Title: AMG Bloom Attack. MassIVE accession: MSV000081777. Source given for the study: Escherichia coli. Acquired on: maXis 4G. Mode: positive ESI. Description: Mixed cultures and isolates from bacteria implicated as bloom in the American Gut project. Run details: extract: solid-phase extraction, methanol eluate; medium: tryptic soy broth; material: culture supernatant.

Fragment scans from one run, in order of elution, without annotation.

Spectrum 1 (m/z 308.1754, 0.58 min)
86.0982[2]
98.0616[5]
122.0982[3]
125.0723[13]
129.1020[2]
136.0777[3]
154.0748[2]
166.0997[2]
167.1203[16]
168.1247[2]
195.1159[57]
196.1187[5]
258.1441[2]
308.1757[100]

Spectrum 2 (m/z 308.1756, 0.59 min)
84.0831[1]
86.0968[1]
98.0603[4]
125.0718[7]
136.0782[3]
154.0783[1]
166.1018[2]
167.1208[10]
195.1154[42]
196.1160[3]
308.1758[100]

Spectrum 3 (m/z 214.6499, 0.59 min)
84.0506[6]
84.0820[100]
85.0851[10]
86.0990[30]
110.0701[13]
129.1037[99]
130.0895[12]
151.0914[13]
152.1503[13]
156.0791[15]
176.1213[6]
181.1340[13]
187.1113[15]
197.1673[9]

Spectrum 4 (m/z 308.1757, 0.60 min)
84.0822[1]
86.0974[1]
98.0613[3]
125.0714[7]
136.0772[2]
154.0775[1]
166.0992[1]
167.1199[9]
195.1153[38]
196.1182[3]
258.1450[1]
308.1756[100]

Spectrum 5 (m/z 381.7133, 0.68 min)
84.0810[5]
91.0552[7]
119.0494[6]
129.1031[21]
136.0766[100]
137.0801[9]
147.0445[9]
181.0978[17]
215.1405[24]
239.1519[10]
240.1367[12]
292.1308[8]
343.2365[6]
381.7119[5]

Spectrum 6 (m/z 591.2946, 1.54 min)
86.0993[6]
110.0709[22]
178.1357[19]
223.1558[27]
235.0936[6]
239.1466[6]
251.1523[14]
331.1391[6]
332.1458[60]
361.1900[7]
373.1782[6]
424.7229[13]
582.2875[6]
591.2935[100]

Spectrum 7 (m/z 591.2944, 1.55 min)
83.0593[13]
110.0712[30]
148.0625[11]
178.1364[26]
223.1553[50]
235.0911[9]
239.1558[10]
251.1506[18]
332.1439[53]
333.1560[9]
361.2081[12]
424.7162[10]
474.2573[10]
591.2948[100]

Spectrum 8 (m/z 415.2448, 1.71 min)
86.0964[27]
159.0943[20]
169.1293[13]
183.1523[20]
197.1297[34]
211.1467[27]
219.1129[100]
220.1155[14]
237.1225[32]
256.1455[15]
284.1415[14]
303.1012[15]
316.1877[68]
320.1266[15]

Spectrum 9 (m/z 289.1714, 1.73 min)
84.0813[72]
101.1090[25]
120.0865[20]
129.1010[52]
136.0756[100]
136.1082[28]
165.0557[19]
181.1343[27]
182.0780[37]
183.1484[29]
188.0717[18]
245.1276[22]
281.1971[28]
282.1774[23]

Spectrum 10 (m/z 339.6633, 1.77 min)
84.0814[38]
110.0740[26]
120.0826[34]
147.0779[82]
165.0708[41]
179.0958[39]
190.0580[75]
211.1483[35]
227.1048[35]
235.0811[99]
244.1251[100]
304.1082[44]
322.1145[89]
323.1163[29]

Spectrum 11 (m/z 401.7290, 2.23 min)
84.0812[33]
129.1026[14]
130.0506[10]
136.0764[21]
147.0773[31]
181.1353[8]
227.1043[14]
233.1308[7]
244.1309[100]
245.1336[11]
261.1262[9]
281.1998[7]
299.2098[27]
396.2628[13]

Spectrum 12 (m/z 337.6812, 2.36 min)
84.0440[7]
115.0880[3]
130.0508[17]
136.0763[11]
143.1190[77]
144.1212[4]
147.0776[19]
171.1147[14]
227.1047[8]
233.1297[20]
244.1303[100]
245.1331[8]
261.1246[13]
268.1663[4]

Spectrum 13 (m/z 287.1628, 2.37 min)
112.0872[16]
113.0702[4]
116.0714[100]
117.0725[4]
120.0818[13]
127.0864[11]
142.0984[31]
155.0824[7]
156.0954[4]
169.1100[13]
186.1352[17]
197.1058[8]
214.1318[69]
215.1347[6]

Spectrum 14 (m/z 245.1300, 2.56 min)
98.0612[4]
103.0529[2]
120.0815[32]
121.0752[1]
131.0451[2]
136.0774[2]
148.0773[2]
153.0641[6]
154.0745[35]
172.1138[7]
200.1090[1]
217.1352[17]
218.1384[2]
245.1310[100]

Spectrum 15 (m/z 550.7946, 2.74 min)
127.0873[6]
133.0620[5]
136.0767[32]
155.0822[18]
183.1497[8]
213.0879[10]
217.1353[13]
230.1151[100]
231.1174[13]
235.1461[18]
245.1299[10]
263.1403[9]
337.2239[15]
365.2211[21]

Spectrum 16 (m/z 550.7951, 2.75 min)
136.0763[28]
155.0830[19]
183.1496[9]
213.0884[10]
217.1345[13]
230.1149[100]
231.1168[12]
235.1453[16]
245.1283[8]
252.1374[5]
263.1417[7]
337.2254[11]
360.1931[5]
365.2201[19]

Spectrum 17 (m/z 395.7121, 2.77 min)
86.1000[22]
116.0710[29]
119.0504[26]
120.0820[72]
136.0748[100]
155.0831[25]
217.1323[41]
227.1163[31]
229.1581[63]
237.1343[27]
245.1288[83]
261.1279[31]
302.1563[26]
383.2347[28]

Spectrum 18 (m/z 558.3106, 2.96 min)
86.0971[16]
134.0240[10]
151.0519[65]
152.0359[17]
163.0511[31]
183.1511[16]
211.1474[12]
215.1404[32]
219.1152[22]
229.1540[13]
236.1416[100]
237.1236[14]
237.1477[20]
264.1357[25]

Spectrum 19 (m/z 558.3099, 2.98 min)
86.0983[34]
116.0723[42]
120.0837[27]
126.0554[35]
151.0491[57]
183.1526[34]
200.1360[38]
215.1432[35]
219.1178[40]
236.1372[96]
237.1432[23]
245.1221[35]
264.1347[100]
301.1599[31]

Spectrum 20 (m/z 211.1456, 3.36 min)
86.0957[6]
98.0047[6]
114.0965[16]
115.0538[6]
126.0779[5]
128.0896[7]
137.1403[11]
144.0004[5]
168.0780[6]
180.0942[5]
182.1282[5]
183.1453[8]
192.0652[7]
211.1467[100]

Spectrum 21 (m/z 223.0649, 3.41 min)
87.9493[83]
97.0498[55]
137.9664[60]
141.9519[38]
159.9662[100]
163.0383[52]
178.1243[55]
179.0789[73]
180.9679[50]
208.9755[60]
210.0139[58]

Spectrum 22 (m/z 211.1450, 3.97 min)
86.0959[18]
98.0617[16]
99.0640[8]
138.1278[16]
154.0788[5]
155.1548[15]
165.1385[7]
209.1454[5]
211.1469[100]

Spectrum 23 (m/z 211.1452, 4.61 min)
84.9598[9]
86.0947[8]
98.0579[4]
114.0972[5]
119.0644[5]
127.0947[6]
154.0681[5]
162.0094[7]
178.9230[5]
185.1612[7]
186.9847[7]
190.9669[8]
194.1199[9]
211.1469[100]

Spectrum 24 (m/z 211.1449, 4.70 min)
86.0958[5]
98.0600[12]
116.9094[6]
138.1320[14]
154.0778[12]
155.1601[7]
168.9851[4]
171.0514[6]
183.1544[8]
192.1022[7]
193.0815[4]
194.1223[8]
211.1462[100]

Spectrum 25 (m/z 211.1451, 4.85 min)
84.9588[5]
86.0979[20]
98.0608[17]
105.0733[12]
114.0908[9]
125.0653[5]
127.9914[4]
136.0083[8]
138.1240[24]
146.0708[4]
154.0727[7]
164.1066[7]
183.1455[11]
211.1474[100]

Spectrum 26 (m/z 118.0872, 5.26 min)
76.9342[12]
94.0126[9]
101.0585[6]
104.9420[5]
118.0875[100]

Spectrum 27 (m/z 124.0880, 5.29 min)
79.0522[10]
106.0747[17]
115.9668[5]
120.9783[8]
124.0882[100]

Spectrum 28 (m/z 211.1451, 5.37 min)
86.0979[14]
98.0598[7]
132.1045[6]
133.9688[5]
137.1042[8]
141.0396[5]
154.0736[19]
155.0091[6]
155.1260[7]
166.9524[5]
183.1273[4]
189.0086[5]
192.1125[7]
211.1461[100]

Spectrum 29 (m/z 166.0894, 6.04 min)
84.9595[9]
93.9567[14]
103.0425[9]
103.0569[11]
120.0820[100]
121.0871[12]
124.0856[18]
131.0473[9]
139.0852[9]
142.0373[11]
149.0611[19]
149.0843[9]
156.9891[14]
161.9993[10]

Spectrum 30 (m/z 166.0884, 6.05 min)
84.9606[12]
103.0530[6]
120.0808[100]
121.0812[6]
122.0758[11]
124.0883[16]
125.0774[6]
125.9645[12]
131.0426[7]
139.0867[7]

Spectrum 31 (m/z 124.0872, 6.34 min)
83.0601[12]
95.0436[5]
106.0698[34]
116.9679[14]
124.0882[100]

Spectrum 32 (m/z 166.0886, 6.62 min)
107.0489[9]
120.0792[100]
121.0658[11]
122.0406[10]
124.0277[5]
124.0854[33]
124.1025[9]
125.9800[10]

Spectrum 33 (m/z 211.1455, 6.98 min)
86.0947[16]
98.0606[16]
109.1020[9]
110.0606[5]
137.0731[8]
150.9958[8]
153.0580[6]
166.1267[7]
168.0785[9]
183.1559[15]
193.1591[4]
211.1470[100]

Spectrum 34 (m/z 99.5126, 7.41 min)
88.0030[17]
89.0024[25]
92.9464[5]
96.0072[11]
97.0093[100]
98.0073[46]

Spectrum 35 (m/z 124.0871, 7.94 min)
95.0854[4]
124.0867[100]

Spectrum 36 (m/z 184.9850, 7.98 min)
114.9559[54]
115.9645[28]
116.9510[43]
116.9711[32]
117.9591[26]
117.9779[19]
119.9725[18]
132.9658[100]
133.9760[19]
150.9593[15]
155.1152[18]
161.9696[17]
162.9680[17]
179.9756[27]

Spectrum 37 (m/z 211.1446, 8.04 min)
86.0615[7]
86.0970[14]
98.0611[6]
151.0768[6]
154.0647[8]
155.1510[5]
168.0798[9]
171.0784[10]
183.1516[6]
211.1465[100]

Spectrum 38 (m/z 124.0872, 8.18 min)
105.0348[2]
124.0877[100]

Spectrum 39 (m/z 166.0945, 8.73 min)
79.0520[8]
84.0454[6]
108.0060[9]
119.0715[6]
120.0826[38]
120.8498[5]
124.0874[100]
125.0715[8]
137.1091[5]
149.0614[7]
166.0974[31]

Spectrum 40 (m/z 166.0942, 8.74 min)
83.0648[8]
84.0454[9]
103.0570[9]
107.0373[15]
120.0821[100]
124.0882[33]
125.0627[10]
125.9897[5]

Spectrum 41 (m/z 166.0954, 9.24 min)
83.0496[12]
117.9571[7]
120.0556[12]
120.0819[93]
124.0579[8]
124.0847[50]
131.0501[6]
148.0863[9]
149.0607[14]
150.0658[6]
166.0962[100]

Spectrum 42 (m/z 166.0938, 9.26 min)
83.0602[5]
94.0624[5]
107.0485[4]
120.0808[24]
121.0832[7]
123.0573[6]
123.0897[3]
124.0872[100]
125.0857[16]
148.0864[3]
166.0960[27]

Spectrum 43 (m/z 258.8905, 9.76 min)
81.0337[12]
90.9755[100]
187.0808[9]
194.0106[6]
228.8802[5]
245.1197[8]
257.1410[22]
257.1898[8]

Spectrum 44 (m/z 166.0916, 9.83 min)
83.0584[16]
108.0500[10]
120.0803[93]
124.0896[100]
125.0751[11]
125.0926[10]
148.1050[14]
166.0949[44]

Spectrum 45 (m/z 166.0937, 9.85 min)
80.9451[18]
107.0575[16]
110.0741[9]
118.9503[7]
120.0802[100]
121.0703[12]
121.0838[9]
124.0871[80]
125.0918[8]
126.0759[14]
127.1200[6]
139.0901[8]
151.9361[12]
166.0952[55]

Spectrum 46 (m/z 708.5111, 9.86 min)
251.0463[5]
327.0786[14]
383.1426[9]
439.2020[21]
440.2040[6]
495.2664[40]
496.2715[11]
551.3296[10]
607.3926[27]
608.3945[9]
663.4536[100]
664.4579[40]
665.4617[10]
708.5106[8]

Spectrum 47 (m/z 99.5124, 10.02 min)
78.9975[7]
87.0027[6]
88.0052[10]
92.9475[7]
97.0108[100]
98.0080[27]

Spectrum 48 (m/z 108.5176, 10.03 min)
83.9986[4]
86.0065[3]
87.0046[42]
88.0050[18]
90.9510[4]
95.0135[4]
96.0096[100]
97.0110[62]
98.0167[7]
99.0164[6]
99.9496[6]
105.0170[9]
106.0155[40]
107.0123[12]

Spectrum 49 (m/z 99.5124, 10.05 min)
74.9425[3]
87.0050[49]
88.0032[20]
89.0035[6]
89.9061[4]
90.9472[11]
96.0091[36]
96.9531[4]
96.9831[2]
97.0097[100]
98.0074[23]

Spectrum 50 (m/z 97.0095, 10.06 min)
86.0047[4]
87.0053[100]
87.0524[4]
95.0128[9]
97.0104[17]

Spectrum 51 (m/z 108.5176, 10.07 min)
81.0454[3]
86.0064[9]
87.0047[72]
88.0049[2]
90.0415[3]
95.0124[7]
95.9799[3]
96.0101[100]
97.0113[4]
97.9513[3]
99.9480[6]
102.0536[3]
105.0157[11]
106.0142[3]

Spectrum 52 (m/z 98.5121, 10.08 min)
77.9997[8]
78.9978[2]
79.0159[2]
86.0056[7]
86.9707[2]
87.0040[94]
88.0027[2]
89.1045[2]
90.9479[4]
95.0125[6]
96.0093[100]
97.0089[12]

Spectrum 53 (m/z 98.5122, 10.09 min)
77.9982[4]
86.0062[3]
87.0043[79]
95.0124[4]
96.0092[100]
97.0088[4]

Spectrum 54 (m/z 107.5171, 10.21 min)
77.0009[13]
77.9969[10]
81.9992[11]
86.0062[79]
87.0044[100]
88.9334[30]
90.9484[26]
93.0225[10]
95.0110[94]
96.0088[96]
103.8555[5]
104.0134[11]
105.0125[10]

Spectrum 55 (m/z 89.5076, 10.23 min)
77.9972[3]
86.0067[7]
87.0046[100]

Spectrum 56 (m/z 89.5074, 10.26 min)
77.9991[3]
86.0068[6]
87.0045[100]

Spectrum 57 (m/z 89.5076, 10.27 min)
77.9977[4]
86.0059[4]
87.0045[100]

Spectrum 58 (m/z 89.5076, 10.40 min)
78.0015[3]
86.0054[3]
87.0046[100]

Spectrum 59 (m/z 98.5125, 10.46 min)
84.0014[6]
86.0066[8]
86.9865[10]
87.0037[41]
91.1111[7]
96.0107[100]
97.0108[6]

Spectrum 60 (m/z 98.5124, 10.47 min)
86.0055[17]
87.0047[100]
96.0089[94]
97.0111[11]

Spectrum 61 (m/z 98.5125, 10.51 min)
77.9999[6]
87.0050[100]
96.0097[93]
97.0100[9]

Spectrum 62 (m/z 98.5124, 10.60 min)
86.0062[10]
87.0040[32]
95.0121[5]
96.0091[100]
97.0102[7]

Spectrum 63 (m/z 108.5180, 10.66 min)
86.0077[20]
87.0053[96]
87.0333[6]
96.0099[100]
105.0143[20]
106.8785[4]

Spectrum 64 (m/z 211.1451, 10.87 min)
86.0955[13]
98.0583[3]
100.0759[3]
125.0593[2]
125.9872[2]
127.0787[2]
138.0411[2]
144.0027[2]
154.0760[9]
155.1432[4]
168.9529[2]
171.0923[3]
183.1414[5]
211.1468[100]

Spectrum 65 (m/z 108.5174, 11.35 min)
87.0031[88]
90.9072[5]
90.9477[9]
95.0102[8]
96.0087[100]
97.0108[20]
105.0149[32]

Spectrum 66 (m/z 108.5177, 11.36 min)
87.0039[47]
90.9012[5]
90.9487[7]
95.0119[9]
96.0093[100]
97.8695[4]
100.0132[9]
105.0130[14]

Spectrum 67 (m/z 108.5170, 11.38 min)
80.0563[5]
86.0083[16]
87.0036[100]
95.0107[14]
96.0094[66]
98.0138[6]
99.9456[7]
105.0168[4]
106.0316[8]
106.9855[9]

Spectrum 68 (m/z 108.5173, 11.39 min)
84.9954[8]
87.0049[100]
90.9028[5]
90.9497[6]
96.0085[37]
98.0112[8]
99.0182[8]
104.0170[8]
105.0126[5]
106.0137[7]

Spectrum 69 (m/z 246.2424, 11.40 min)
103.0514[8]
106.0882[7]
120.0804[28]
125.0703[5]
154.0720[6]
175.0022[5]
175.1317[8]
180.9552[5]
187.0012[12]
202.2136[5]
217.1366[5]
221.0237[9]
221.9964[7]
246.2459[100]

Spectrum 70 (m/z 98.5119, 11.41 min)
86.0062[14]
87.0036[87]
95.0101[8]
96.0094[100]
96.1266[5]

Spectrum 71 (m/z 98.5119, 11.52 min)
84.0027[9]
87.0036[72]
90.9475[23]
95.0146[8]
95.0402[10]
96.0102[100]
96.0979[14]

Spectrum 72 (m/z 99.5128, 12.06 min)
78.9977[5]
87.0049[6]
88.0048[51]
88.9881[7]
96.0088[9]
97.0096[100]
98.0076[16]

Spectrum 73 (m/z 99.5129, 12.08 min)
87.0034[9]
88.0053[14]
89.0014[10]
89.9528[6]
92.9484[4]
93.0053[4]
96.0126[9]
97.0103[100]
97.9573[3]
98.0078[14]

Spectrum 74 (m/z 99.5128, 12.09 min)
88.0070[30]
88.0508[9]
88.1209[6]
89.0041[11]
90.0363[9]
90.9881[3]
96.0090[17]
97.0111[100]
97.1070[16]
98.0084[47]

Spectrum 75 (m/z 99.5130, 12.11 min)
87.0029[9]
88.0040[68]
92.9508[15]
96.0107[7]
97.0100[100]
98.0029[5]

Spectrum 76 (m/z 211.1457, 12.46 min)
84.9588[6]
98.0619[8]
114.0899[6]
125.0714[8]
125.9881[13]
126.0666[10]
131.9402[7]
139.0890[7]
143.9960[10]
149.9424[8]
155.9744[10]
180.8876[7]
181.9963[7]
211.1473[100]

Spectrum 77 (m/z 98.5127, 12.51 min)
77.9987[7]
82.9976[3]
87.0036[100]
88.0044[6]
90.9514[5]
96.0103[76]

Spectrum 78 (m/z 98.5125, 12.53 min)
74.9729[4]
86.0051[5]
87.0047[42]
87.1071[5]
88.0212[3]
90.9471[4]
95.0142[6]
96.0100[100]
97.0102[5]

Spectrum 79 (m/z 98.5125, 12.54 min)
78.0011[7]
86.0086[6]
87.0054[87]
88.9547[5]
90.9493[6]
96.0103[100]

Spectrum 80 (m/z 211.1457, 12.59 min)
74.9525[69]
84.9593[100]
90.9073[93]
98.9585[33]
127.0855[42]
128.0916[40]
139.1170[47]
144.0019[55]
150.9442[33]
164.9854[47]
168.9504[51]
183.1539[44]
186.9527[45]
189.9835[35]

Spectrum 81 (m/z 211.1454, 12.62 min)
86.0974[16]
97.9697[11]
98.0609[18]
114.0908[9]
138.1041[9]
147.9442[9]
147.9953[8]
154.0750[10]
155.0703[11]
167.1554[9]
182.1333[8]
183.0188[12]
183.1513[15]
211.1474[100]

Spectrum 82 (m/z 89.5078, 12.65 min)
77.9989[6]
79.0193[6]
84.9007[2]
87.0041[100]
87.1140[2]

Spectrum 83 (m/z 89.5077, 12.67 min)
77.9982[3]
78.1522[2]
78.3978[2]
86.3300[3]
86.5082[3]
86.8426[2]
87.0049[100]
87.5057[6]

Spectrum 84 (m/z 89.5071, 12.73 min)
77.9987[4]
82.9969[2]
86.0054[5]
87.0044[100]
87.0849[2]

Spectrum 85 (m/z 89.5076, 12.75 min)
84.0029[2]
86.0054[7]
87.0041[100]
87.1060[3]
87.1246[3]
88.0035[3]

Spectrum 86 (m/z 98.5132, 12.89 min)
81.9359[6]
86.5036[9]
87.0052[100]
87.5062[9]
88.6811[12]
88.7075[8]
93.7462[7]
95.5960[8]
96.0119[47]
96.3469[5]
96.5152[5]
98.5163[16]

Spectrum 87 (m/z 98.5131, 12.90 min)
78.0023[4]
86.0073[15]
86.9835[5]
87.0052[78]
87.9942[6]
90.9483[8]
95.0088[3]
96.0100[100]

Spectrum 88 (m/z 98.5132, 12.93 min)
87.0054[86]
87.1034[9]
87.1204[9]
95.0121[9]
96.0099[100]
97.0127[18]
